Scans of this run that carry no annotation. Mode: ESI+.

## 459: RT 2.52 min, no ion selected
194.000:100 150.100:11 156.100:2

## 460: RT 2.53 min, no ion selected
194.000:100 150.100:8 208.000:3

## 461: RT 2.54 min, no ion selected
194.000:100 150.100:14 208.000:4

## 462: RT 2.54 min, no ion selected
194.000:100 150.100:10

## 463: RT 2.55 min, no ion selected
194.000:100 150.100:9

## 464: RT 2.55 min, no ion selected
194.000:100 150.100:17

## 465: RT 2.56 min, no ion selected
194.000:100 150.100:11

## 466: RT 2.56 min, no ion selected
194.000:100 150.100:9

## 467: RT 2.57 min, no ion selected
194.000:100 150.100:12

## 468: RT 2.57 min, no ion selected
194.000:100 150.100:10

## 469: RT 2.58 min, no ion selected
194.000:100 150.100:7

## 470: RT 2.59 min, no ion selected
194.000:100 150.100:14

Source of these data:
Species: Mus musculus
Mass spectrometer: Waters Xevo-TQ-S
This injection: treatment: vehicle control; time: 28 days; method: ion-pair reversed phase LC-MS/MS, Xevo TQ-S; dose: 0.0 microgram per kilogram; material: Liver; chromatography: Reversed phase; ACQUITY UPLC HSS T3 (100 x 2.1mm,1.8um)
Study: Prj171 Mm TCDD RDDR-28D Male
Repository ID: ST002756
